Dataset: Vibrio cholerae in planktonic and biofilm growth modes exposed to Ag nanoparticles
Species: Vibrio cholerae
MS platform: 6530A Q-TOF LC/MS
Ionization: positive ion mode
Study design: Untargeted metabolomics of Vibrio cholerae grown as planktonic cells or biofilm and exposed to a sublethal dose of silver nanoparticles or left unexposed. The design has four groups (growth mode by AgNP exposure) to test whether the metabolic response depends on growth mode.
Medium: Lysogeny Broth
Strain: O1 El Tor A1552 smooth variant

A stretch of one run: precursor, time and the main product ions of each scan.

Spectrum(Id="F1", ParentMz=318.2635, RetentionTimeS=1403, productMz=[55.0462,71.0493,97.0961,102.0587,109.0995,155.1354,197.1882], intensity=[12,47,7,5,9,8,100])

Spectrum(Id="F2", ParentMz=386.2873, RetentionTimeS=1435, productMz=[95.0878,123.0729,133.0985,137.0798,143.0829,149.0758,149.1366,151.9173,187.1422,333.2678], intensity=[100,37,85,45,80,35,47,32,27,31])

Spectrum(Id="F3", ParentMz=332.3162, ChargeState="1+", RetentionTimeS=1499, productMz=[55.0525,59.0758,69.0685,72.0403,83.0827,88.0740,106.0293,106.0873,118.0845,136.0473,227.2612,240.2659,261.2230,270.2802,314.3116,332.3126], intensity=[15,25,54,14,31,48,5,100,38,23,11,8,12,12,32,56])

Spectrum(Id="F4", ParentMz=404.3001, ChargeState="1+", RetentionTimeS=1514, productMz=[57.0673,70.0600,73.0290,88.0689,102.0928,104.0653,105.0679,122.0894,145.0501,204.0856,256.2688,270.2861,332.0617,339.1990], intensity=[6,14,11,17,17,16,14,5,100,7,12,6,6,5])

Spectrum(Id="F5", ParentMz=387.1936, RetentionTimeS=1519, productMz=[55.0521,57.0710,83.0500,101.0546,175.0156,226.2388,227.0496,275.0658,275.1349,331.1277], intensity=[22,5,31,13,100,5,12,8,6,75])

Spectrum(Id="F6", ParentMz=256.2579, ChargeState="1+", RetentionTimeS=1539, productMz=[55.0555,81.0718,88.0754,95.0829,109.0964,238.2064], intensity=[6,11,100,9,6,6])

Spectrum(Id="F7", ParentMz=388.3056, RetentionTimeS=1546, productMz=[55.0208,57.0689,70.0687,99.0418,117.0684,145.0496,146.0511,270.2821,270.9672], intensity=[13,32,10,21,9,31,8,100,5])

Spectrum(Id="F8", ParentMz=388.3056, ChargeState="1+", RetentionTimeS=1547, productMz=[99.0419,145.0482,244.2652,270.2802,271.0693,388.3084], intensity=[33,60,21,100,5,38])

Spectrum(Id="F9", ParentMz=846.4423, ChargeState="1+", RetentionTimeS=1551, productMz=[55.0127,69.0332,97.0215,119.0839,129.0572,135.0786], intensity=[4,13,5,100,10,57])

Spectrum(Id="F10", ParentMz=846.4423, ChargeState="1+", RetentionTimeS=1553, productMz=[69.0330,119.0847,129.0556,135.0793,415.2094], intensity=[17,100,24,42,6])

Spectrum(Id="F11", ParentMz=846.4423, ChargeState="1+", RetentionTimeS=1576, productMz=[83.0518,91.0530,99.0414,107.0851,111.0411,119.0838,129.0489,135.0786,147.0659], intensity=[9,12,6,15,4,100,6,38,14])

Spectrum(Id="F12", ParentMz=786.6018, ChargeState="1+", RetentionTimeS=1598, productMz=[86.0960,97.0936,98.9797,124.9939,184.0751,184.1261,714.8310], intensity=[17,19,16,26,100,7,4])

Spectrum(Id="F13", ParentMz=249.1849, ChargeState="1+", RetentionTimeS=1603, productMz=[57.0708,109.0994,118.0709,123.1188,137.0615,153.0869,189.1629,193.1222,249.1837], intensity=[48,4,5,5,6,11,9,100,76])

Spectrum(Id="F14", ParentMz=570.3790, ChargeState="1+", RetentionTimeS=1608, productMz=[57.0704,161.0965,165.0531,175.1111,179.1068,203.1057,221.1180], intensity=[24,54,19,12,7,40,100])

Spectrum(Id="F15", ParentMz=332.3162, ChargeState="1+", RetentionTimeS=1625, productMz=[56.0483,57.0717,60.0478,71.0837,74.0555,86.0599,88.0703,118.0784,122.0786,252.2676,270.2845,284.2931,288.2712,314.3057,332.3187], intensity=[18,34,7,6,5,33,6,14,14,4,7,100,6,14,95])

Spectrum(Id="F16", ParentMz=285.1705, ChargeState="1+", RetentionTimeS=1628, productMz=[55.0536,57.0689,61.0094,85.0639,118.9942,121.0115,203.0872,267.1857], intensity=[16,5,9,14,25,100,7,4])

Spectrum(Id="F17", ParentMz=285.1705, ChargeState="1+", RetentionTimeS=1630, productMz=[69.0734,95.0899,118.9963,121.0113,129.0669,199.1089,203.0827,257.2620,268.9922], intensity=[7,17,10,100,9,7,7,5,7])

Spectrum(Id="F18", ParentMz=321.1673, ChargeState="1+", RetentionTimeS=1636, productMz=[57.0698,72.0430,100.0753], intensity=[100,28,41])

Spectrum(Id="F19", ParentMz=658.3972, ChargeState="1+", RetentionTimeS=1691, productMz=[55.0198,71.0800,85.1020,119.0851,125.0909,133.0996,172.1306,207.1082,244.2596,344.2812], intensity=[12,10,13,100,4,5,9,5,9,9])

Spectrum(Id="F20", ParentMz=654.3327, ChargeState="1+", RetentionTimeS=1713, productMz=[57.0666,147.1198,163.0103,227.0462,230.2086,239.0439,337.0228,338.2575,393.0839,413.0617,469.1123,525.1827,581.2514,581.7920], intensity=[21,23,5,6,20,33,100,6,41,9,24,56,33,9])

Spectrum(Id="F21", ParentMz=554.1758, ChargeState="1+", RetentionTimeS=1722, productMz=[73.0467,207.0318,223.0631,250.9635,265.0195,266.9988,281.0508,281.1353,355.0678], intensity=[100,91,26,7,9,73,65,6,21])

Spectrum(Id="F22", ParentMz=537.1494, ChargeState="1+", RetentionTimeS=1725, productMz=[73.0467,147.0658,207.0315,223.0633,250.9630,265.0183,266.9993,281.0500,355.0683], intensity=[100,7,50,16,5,9,54,26,16])

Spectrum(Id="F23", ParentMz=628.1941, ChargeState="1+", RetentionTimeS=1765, productMz=[73.0461,147.0675,207.0326,221.0821,223.0646,267.0000,267.3298,281.0532,341.0290,355.0709], intensity=[100,7,70,7,23,99,5,56,8,35])

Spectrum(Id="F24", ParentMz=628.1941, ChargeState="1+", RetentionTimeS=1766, productMz=[73.0483,147.0646,207.0285,223.0609,266.9988,268.9717,281.0498,324.9801,341.0211,355.0665], intensity=[100,25,54,31,80,7,62,5,12,33])

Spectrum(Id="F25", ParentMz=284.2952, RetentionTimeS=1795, productMz=[55.0498,57.0846,71.0851,102.0871,130.1212,284.2967], intensity=[5,7,29,19,24,100])

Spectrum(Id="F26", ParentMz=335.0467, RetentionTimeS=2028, productMz=[207.9643,210.0037,222.9780,223.9701,224.9999,226.9527,234.9821,248.9963,252.9928], intensity=[5,5,16,6,100,7,10,45,25])
